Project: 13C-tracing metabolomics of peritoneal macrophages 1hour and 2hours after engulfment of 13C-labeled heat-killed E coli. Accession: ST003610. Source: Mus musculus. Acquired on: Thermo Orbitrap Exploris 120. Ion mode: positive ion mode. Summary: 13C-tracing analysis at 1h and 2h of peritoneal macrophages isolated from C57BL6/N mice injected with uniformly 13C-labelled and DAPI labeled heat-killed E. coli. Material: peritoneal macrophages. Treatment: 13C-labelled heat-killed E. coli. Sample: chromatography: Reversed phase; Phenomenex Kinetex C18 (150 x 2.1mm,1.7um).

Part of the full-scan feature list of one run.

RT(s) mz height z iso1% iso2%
141 356.280 1.1e5 - - -
141 577.393 7.7e4 - - -
142 527.403 6.0e5 2 68 -
142 528.411 5.8e5 1 24 -
142 529.881 3.4e5 2 56 -
142 533.366 1.2e5 - - -
142 532.358 5.9e4 2 77 -
142 484.385 7.9e5 1 25 -
142 140.082 5.1e5 - - -
142 489.340 2.3e5 - - -
142 129.066 1.6e5 - - -
142 125.090 1.5e5 - - -
142 705.437 8.2e4 2 84 -
142 144.113 6.7e4 - - -
142 127.123 6.3e4 - - -
142 154.117 6.2e4 - - -
142 117.066 5.9e4 - - -
142 111.092 8.4e5 - - -
142 101.035 4.8e5 - - -
142 122.071 4.4e5 - - -
142 95.061 1.9e5 - - -
142 109.076 1.6e5 - - -
142 98.072 1.6e5 - - -
142 142.098 1.5e5 - - -
142 683.424 9.0e4 2 107 -
142 96.056 8.0e4 - - -
142 685.902 7.7e4 - - -
142 129.122 7.1e4 - - -
142 130.098 6.9e4 - - -
142 152.082 6.0e4 - - -
143 440.358 8.8e5 1 24 -
143 279.159 5.0e5 1 17 -
143 445.314 4.4e5 1 22 -
143 661.411 1.2e5 2 90 -
143 404.236 6.0e4 - - -
143 396.332 9.4e5 1 21 -
143 401.287 8.9e5 1 25 -
143 149.023 2.0e5 - - -
143 110.522 1.6e5 - - -
143 424.363 9.6e4 - - -
143 379.306 9.0e4 - - -
143 206.167 8.6e4 - - -
143 663.889 7.1e4 2 87 -
143 357.261 1.1e6 1 19 -
143 352.306 9.3e5 1 15 -
143 335.279 4.4e5 1 21 -
143 507.867 3.0e5 2 79 -
143 639.398 1.7e5 2 63 -
143 380.337 1.7e5 - - -
143 641.876 8.6e4 2 101 -
143 313.235 1.1e6 1 16 -
143 291.253 6.0e5 1 15 -
143 308.280 5.7e5 1 15 -
143 336.311 2.3e5 - - -
143 617.385 2.2e5 2 70 -
143 619.863 1.3e5 2 57 -
143 311.179 1.0e5 - - -
143 339.208 9.0e4 - - -
143 769.495 8.3e4 - - -
143 510.345 6.6e4 - - -
144 505.390 5.4e5 2 49 -
144 480.309 3.5e5 1 26 -
144 595.372 1.9e5 2 101 -
144 269.209 9.5e4 - - -
144 119.082 8.3e4 - - -
144 442.389 6.5e4 - - -
144 597.849 1.1e5 2 96 -
144 163.117 1.1e6 2 23 -
144 573.359 1.9e5 2 56 -
144 575.836 1.2e5 2 67 -
144 321.167 6.1e4 - - -
144 325.227 8.6e5 1 22 -
144 772.526 4.2e5 - - -
144 347.209 1.2e5 - - -
144 703.543 6.4e4 - - -
145 551.345 1.2e5 2 98 -
145 553.823 1.0e5 2 83 -
145 508.871 6.2e4 - - -
145 794.508 9.4e4 - - -
145 283.263 6.2e4 - - -
145 773.529 2.0e5 - - -
146 284.331 3.1e5 1 24 -
146 483.377 2.4e5 2 51 -
146 569.251 9.7e4 - - -
146 352.231 8.6e4 - - -
146 592.327 1.0e5 - - -
146 564.296 1.0e5 - - -
146 114.074 8.2e4 - - -
146 488.332 7.5e4 2 53 -
146 485.854 2.2e5 2 55 -
146 722.507 1.1e5 - - -
146 174.128 1.6e5 - - -
147 678.480 1.3e5 1 39 -
147 732.554 8.8e5 - - -
147 460.280 6.9e5 1 22 -
147 634.453 2.2e5 1 41 -
147 482.262 1.5e5 1 32 -
147 385.379 1.2e5 - - -
147 83.394 8.5e4 - - -
147 546.356 8.1e4 - - -
147 639.408 7.2e4 - - -
147 96.056 6.3e4 - - -
147 355.245 5.7e4 - - -
147 97.076 1.1e6 - - -
147 110.071 1.0e6 - - -
147 101.071 8.4e5 - - -
147 112.087 8.0e5 - - -
147 140.082 5.0e5 - - -
147 101.035 4.9e5 - - -
147 138.103 4.2e5 - - -
147 302.215 4.0e5 1 18 -
147 99.092 3.9e5 - - -
147 123.079 3.4e5 - - -
147 113.108 3.3e5 - - -
147 140.118 3.2e5 - - -
147 136.087 3.2e5 - - -
147 114.103 2.3e5 - - -
147 125.107 1.7e5 - - -
147 101.108 1.6e5 - - -
147 131.082 1.5e5 - - -
147 86.080 1.3e5 - - -
147 84.064 1.0e5 - - -
147 76.039 9.5e4 - - -
147 129.102 5.8e4 - - -
147 123.092 5.7e4 - - -
147 100.063 5.6e4 - - -
147 756.552 8.3e5 1 42 -
147 590.427 2.3e5 1 38 -
147 110.522 1.1e5 - - -
147 142.134 1.0e5 - - -
147 148.087 8.2e4 - - -
147 856.586 8.2e4 - - -
147 904.693 7.6e4 - - -
147 595.382 6.6e4 - - -
147 630.479 6.0e4 - - -
147 135.079 5.9e4 - - -
148 546.400 2.7e5 1 34 -
148 214.217 9.5e4 - - -
148 463.841 9.2e4 2 54 -
148 551.356 9.3e4 - - -
148 586.453 7.2e4 - - -
148 502.374 2.6e5 1 36 -
148 542.427 8.0e4 - - -
148 463.303 2.3e5 - - -
148 507.329 1.6e5 1 25 -
148 84.064 7.7e4 - - -
148 572.371 6.5e4 - - -
149 496.340 1.0e6 1 26 5
149 507.272 5.2e5 1 37 -
149 530.348 4.3e5 1 33 -
149 458.348 2.3e5 1 34 -
149 419.277 2.3e5 1 29 -
149 414.321 1.9e5 - - -
149 485.290 1.3e5 - - -
149 96.068 1.1e5 - - -
149 523.246 7.6e4 - - -
149 130.134 6.8e4 - - -
149 121.064 6.7e4 - - -
149 518.322 3.4e5 1 27 -
149 502.317 2.9e5 1 29 -
149 375.251 1.3e5 - - -
149 498.400 1.1e5 - - -
149 370.295 9.7e4 - - -
149 190.135 1.6e5 - - -
150 454.374 1.0e5 - - -
150 415.303 7.1e4 - - -
150 507.369 8.1e4 - - -
150 410.348 7.4e4 - - -
150 371.277 6.0e4 - - -
150 529.382 5.9e4 - - -
150 327.251 2.5e5 - - -
150 228.232 1.5e5 - - -
150 107.061 1.2e5 - - -
150 337.144 1.0e5 - - -
150 322.295 7.5e4 - - -
150 445.120 6.7e4 - - -
150 359.126 6.3e4 - - -
150 464.314 1.2e6 1 23 -
150 463.131 1.4e5 - - -
150 485.113 1.3e5 - - -
150 110.522 7.4e4 - - -
150 487.833 7.2e4 2 69 -
150 305.269 7.2e4 - - -
150 646.456 6.6e4 2 58 -
150 480.157 6.5e4 - - -
150 860.667 5.6e4 1 81 -
151 486.296 2.7e5 1 25 -
151 379.284 1.2e5 - - -
151 485.356 1.0e5 - - -
151 624.443 7.0e4 - - -
151 816.589 3.2e5 1 55 -
151 283.224 1.3e5 - - -
151 743.576 9.6e4 - - -
151 463.343 9.1e4 - - -
151 860.615 1.3e5 - - -
151 361.177 1.1e5 - - -
151 602.429 9.5e4 2 74 -
152 580.416 1.3e5 2 63 -
152 582.894 8.6e4 - - -
152 465.821 7.2e4 2 90 -
